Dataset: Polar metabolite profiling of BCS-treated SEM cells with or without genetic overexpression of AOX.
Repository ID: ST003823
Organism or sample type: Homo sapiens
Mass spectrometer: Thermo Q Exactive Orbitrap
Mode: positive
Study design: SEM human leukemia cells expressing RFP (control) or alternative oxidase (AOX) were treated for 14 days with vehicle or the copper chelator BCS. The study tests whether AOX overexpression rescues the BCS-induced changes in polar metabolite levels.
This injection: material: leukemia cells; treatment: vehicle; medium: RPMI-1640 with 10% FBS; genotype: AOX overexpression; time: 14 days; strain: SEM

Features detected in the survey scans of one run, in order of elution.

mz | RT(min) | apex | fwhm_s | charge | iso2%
230.065 | 4.04 | 3.8e5 | 15 | 1 | -
447.010 | 4.04 | 1.1e5 | 56 | - | -
212.055 | 4.04 | 7.1e4 | 15 | - | -
418.945 | 4.04 | 4.6e4 | 23 | - | -
291.252 | 4.04 | 4.3e4 | 15 | - | -
140.107 | 4.07 | 7.4e4 | 18 | - | -
243.054 | 4.07 | 5.8e4 | 15 | - | -
136.075 | 4.07 | 4.5e4 | 15 | - | -
283.189 | 4.07 | 4.1e4 | 25 | - | -
289.054 | 4.09 | 1.2e5 | 15 | - | -
151.086 | 4.09 | 6.8e4 | 72 | - | -
219.174 | 4.09 | 6.0e4 | 61 | - | -
154.049 | 4.09 | 4.9e4 | 16 | - | -
115.075 | 4.11 | 5.6e4 | 60 | - | -
482.402 | 4.11 | 5.0e4 | 38 | - | -
193.133 | 4.11 | 4.8e4 | 25 | - | -
157.133 | 4.11 | 4.8e4 | 19 | - | -
165.090 | 4.11 | 4.5e4 | 19 | - | -
533.442 | 4.11 | 4.5e4 | 28 | - | -
446.226 | 4.14 | 1.2e5 | 42 | - | -
235.168 | 4.14 | 7.4e4 | 54 | - | -
218.081 | 4.14 | 5.6e4 | 22 | - | -
283.174 | 4.14 | 4.6e4 | 45 | - | -
177.112 | 4.14 | 4.6e4 | 10 | - | -
287.221 | 4.14 | 4.5e4 | 109 | - | -
99.055 | 4.14 | 4.0e4 | 16 | - | -
384.292 | 4.14 | 4.0e4 | 23 | - | -
474.007 | 4.16 | 2.5e5 | 60 | - | -
412.934 | 4.16 | 1.9e5 | 54 | - | -
111.493 | 4.16 | 1.5e5 | 72 | - | -
492.984 | 4.16 | 9.2e4 | 92 | - | -
180.101 | 4.16 | 8.6e4 | 31 | - | -
436.930 | 4.16 | 8.1e4 | 53 | - | -
161.066 | 4.16 | 5.5e4 | 10 | - | -
290.961 | 4.16 | 5.4e4 | 19 | - | -
174.076 | 4.16 | 5.3e4 | 23 | - | -
173.055 | 4.16 | 5.2e4 | 23 | - | -
403.117 | 4.16 | 4.8e4 | 16 | - | -
185.164 | 4.16 | 4.8e4 | 31 | - | -
90.547 | 4.16 | 4.5e4 | 26 | - | -
327.076 | 4.16 | 4.4e4 | 40 | - | -
310.221 | 4.16 | 4.0e4 | 10 | - | -
843.937 | 4.19 | 1.3e5 | 23 | - | -
396.958 | 4.19 | 1.0e5 | 64 | - | -
502.003 | 4.19 | 7.6e4 | 10 | - | -
215.102 | 4.19 | 6.3e4 | 59 | - | -
216.122 | 4.19 | 5.1e4 | 70 | - | -
681.474 | 4.19 | 4.5e4 | 13 | - | -
230.247 | 4.19 | 4.3e4 | 22 | - | -
294.225 | 4.19 | 4.1e4 | 57 | - | -
74.060 | 4.21 | 2.2e5 | 18 | - | -
403.302 | 4.21 | 8.0e4 | 91 | - | -
445.718 | 4.21 | 6.4e4 | 28 | - | -
279.092 | 4.21 | 6.1e4 | 28 | - | -
368.423 | 4.21 | 5.5e4 | 70 | - | -
841.939 | 4.24 | 3.9e5 | 47 | - | -
114.055 | 4.24 | 8.6e4 | 20 | - | -
430.947 | 4.24 | 6.3e4 | 34 | - | -
152.047 | 4.28 | 1.9e5 | 47 | - | -
344.115 | 4.28 | 1.5e5 | 25 | - | -
169.122 | 4.28 | 5.9e4 | 101 | - | -
330.006 | 4.28 | 4.9e4 | 45 | - | -
152.128 | 4.28 | 4.7e4 | 26 | - | -
265.061 | 4.28 | 4.3e4 | 28 | - | -
328.009 | 4.28 | 4.1e4 | 16 | - | -
227.163 | 4.28 | 4.0e4 | 6 | - | -
338.340 | 4.31 | 4.2e5 | 73 | 1 | -
130.049 | 4.31 | 2.8e5 | 19 | - | -
158.190 | 4.31 | 1.8e5 | 22 | - | -
335.104 | 4.31 | 1.7e5 | 31 | - | -
215.066 | 4.31 | 9.6e4 | 47 | - | -
257.062 | 4.31 | 7.8e4 | 41 | - | -
285.071 | 4.31 | 5.4e4 | 57 | - | -
876.914 | 4.31 | 5.0e4 | 9 | - | -
133.076 | 4.31 | 5.0e4 | 9 | - | -
288.253 | 4.31 | 4.8e4 | 16 | - | -
429.949 | 4.31 | 4.0e4 | 7 | - | -
335.005 | 4.33 | 1.4e5 | 10 | - | -
363.170 | 4.33 | 7.5e4 | 95 | - | -
871.933 | 4.33 | 5.3e4 | 16 | - | -
166.086 | 4.33 | 4.4e4 | 10 | - | -
253.179 | 4.36 | 5.4e4 | 89 | - | -
293.174 | 4.36 | 5.2e4 | 51 | - | -
198.112 | 4.36 | 4.2e4 | 19 | - | -
155.081 | 4.38 | 2.2e5 | 18 | - | -
355.003 | 4.38 | 2.0e5 | 12 | - | -
450.971 | 4.38 | 8.9e4 | 38 | - | -
352.988 | 4.38 | 7.8e4 | 10 | - | -
90.107 | 4.38 | 6.9e4 | 19 | - | -
90.547 | 4.38 | 5.9e4 | 16 | - | -
124.063 | 4.38 | 5.3e4 | 13 | - | -
830.897 | 4.38 | 4.9e4 | 15 | - | -
344.225 | 4.38 | 4.7e4 | 41 | - | -
537.163 | 4.38 | 4.0e4 | 10 | - | -
137.058 | 4.41 | 4.6e5 | 10 | 1 | -
143.081 | 4.41 | 4.0e5 | 19 | - | -
230.065 | 4.41 | 1.4e5 | 9 | - | -
414.227 | 4.41 | 1.2e5 | 35 | - | -
258.073 | 4.41 | 9.4e4 | 34 | - | -
382.980 | 4.41 | 9.1e4 | 51 | - | -
870.937 | 4.41 | 8.3e4 | 67 | - | -
398.008 | 4.41 | 8.1e4 | 99 | - | -
413.773 | 4.41 | 6.5e4 | 20 | - | -
73.064 | 4.41 | 5.9e4 | 37 | - | -
119.085 | 4.41 | 5.9e4 | 23 | - | -
332.998 | 4.41 | 5.7e4 | 9 | - | -
203.055 | 4.41 | 5.1e4 | 19 | - | -
258.060 | 4.41 | 5.0e4 | 10 | - | -
185.117 | 4.41 | 4.9e4 | 117 | - | -
158.117 | 4.41 | 4.9e4 | 19 | - | -
212.100 | 4.41 | 4.5e4 | 48 | - | -
384.292 | 4.41 | 4.0e4 | 12 | - | -
142.122 | 4.41 | 4.0e4 | 44 | - | -
842.942 | 4.43 | 1.4e5 | 45 | - | -
157.097 | 4.43 | 1.3e5 | 31 | - | -
119.035 | 4.43 | 9.9e4 | 13 | - | -
564.002 | 4.43 | 7.3e4 | 10 | - | -
291.252 | 4.43 | 4.3e4 | 18 | - | -
123.091 | 4.43 | 4.1e4 | 13 | - | -
493.979 | 4.43 | 4.0e4 | 12 | - | -
141.113 | 4.46 | 8.1e4 | 12 | - | -
137.070 | 4.46 | 5.9e4 | 16 | - | -
383.215 | 4.46 | 5.2e4 | 26 | - | -
253.154 | 4.46 | 4.3e4 | 16 | - | -
133.085 | 4.46 | 4.0e4 | 9 | - | -
297.133 | 4.48 | 5.0e4 | 13 | - | -
285.205 | 4.48 | 4.2e4 | 20 | - | -
140.107 | 4.50 | 9.2e4 | 10 | - | -
290.122 | 4.50 | 8.0e4 | 19 | - | -
71.085 | 4.50 | 4.6e4 | 92 | - | -
382.014 | 4.53 | 5.9e4 | 67 | - | -
262.200 | 4.53 | 4.7e4 | 6 | - | -
175.082 | 4.53 | 4.6e4 | 20 | - | -
137.096 | 4.53 | 4.6e4 | 56 | - | -
491.981 | 4.55 | 3.3e5 | 127 | - | -
123.099 | 4.55 | 5.9e4 | 37 | - | -
246.113 | 4.55 | 4.3e4 | 23 | - | -
168.065 | 4.58 | 4.1e4 | 31 | - | -
210.133 | 4.60 | 2.7e5 | 19 | - | -
869.935 | 4.60 | 1.4e5 | 69 | - | -
222.121 | 4.60 | 7.6e4 | 20 | - | -
760.951 | 4.60 | 4.7e4 | 16 | - | -
252.187 | 4.60 | 4.3e4 | 18 | - | -
125.096 | 4.60 | 4.0e4 | 13 | - | -
218.138 | 4.63 | 2.2e5 | 23 | - | -
247.114 | 4.63 | 1.1e5 | 19 | - | -
90.108 | 4.63 | 8.7e4 | 18 | - | -
449.978 | 4.63 | 8.5e4 | 6 | - | -
178.072 | 4.63 | 7.9e4 | 12 | - | -
482.402 | 4.63 | 6.3e4 | 13 | - | -
388.251 | 4.63 | 5.4e4 | 32 | - | -
128.034 | 4.63 | 4.8e4 | 9 | - | -
221.115 | 4.63 | 4.5e4 | 18 | - | -
199.983 | 4.65 | 2.0e5 | 72 | - | -
115.086 | 4.65 | 1.1e5 | 6 | - | -
208.169 | 4.65 | 4.2e4 | 12 | - | -
81.044 | 4.67 | 4.6e4 | 20 | - | -
283.174 | 4.67 | 4.1e4 | 22 | - | -
107.070 | 4.70 | 5.3e4 | 22 | - | -
116.070 | 4.70 | 5.0e4 | 44 | - | -
90.054 | 4.70 | 4.8e4 | 75 | - | -
160.096 | 4.70 | 4.4e4 | 19 | - | -
100.112 | 4.72 | 2.2e5 | 38 | - | -
144.065 | 4.72 | 4.7e4 | 18 | - | -
283.078 | 4.72 | 3.9e4 | 29 | - | -
394.350 | 4.72 | 3.9e4 | 18 | - | -
281.098 | 4.75 | 3.9e5 | 22 | 1 | -
89.996 | 4.75 | 3.5e5 | 44 | - | -
413.780 | 4.75 | 1.2e5 | 32 | - | -
381.990 | 4.75 | 1.1e5 | 56 | - | -
179.063 | 4.75 | 4.6e4 | 19 | - | -
133.101 | 4.75 | 4.5e4 | 19 | - | -
392.982 | 4.75 | 4.0e4 | 19 | - | -
398.974 | 4.77 | 2.2e5 | 10 | - | -
239.065 | 4.77 | 2.1e5 | 6 | - | -
576.001 | 4.77 | 7.3e4 | 31 | - | -
315.121 | 4.77 | 6.7e4 | 20 | - | -
219.056 | 4.77 | 6.5e4 | 25 | - | -
146.117 | 4.77 | 5.3e4 | 35 | - | -
400.253 | 4.77 | 4.3e4 | 19 | - | -
240.151 | 4.77 | 4.0e4 | 38 | - | -
221.121 | 4.80 | 5.2e5 | 75 | - | -
332.998 | 4.80 | 6.4e4 | 42 | - | -
537.165 | 4.80 | 5.8e4 | 16 | - | -
159.112 | 4.80 | 4.3e4 | 9 | - | -
277.200 | 4.80 | 4.1e4 | 37 | - | -
200.037 | 4.80 | 4.1e4 | 23 | - | -
199.096 | 4.80 | 4.0e4 | 35 | - | -
108.044 | 4.80 | 4.0e4 | 23 | - | -
184.006 | 4.82 | 2.3e5 | 102 | - | -
90.547 | 4.82 | 5.7e4 | 72 | - | -
245.193 | 4.82 | 5.2e4 | 38 | - | -
515.410 | 4.82 | 4.0e4 | 15 | - | -
125.070 | 4.85 | 2.3e5 | 12 | - | -
202.107 | 4.85 | 1.9e5 | 42 | - | -
241.154 | 4.85 | 1.4e5 | 25 | - | -
198.087 | 4.85 | 1.1e5 | 25 | - | -
320.044 | 4.85 | 7.2e4 | 39 | - | -
215.138 | 4.85 | 5.9e4 | 48 | - | -
253.154 | 4.85 | 4.0e4 | 19 | - | -
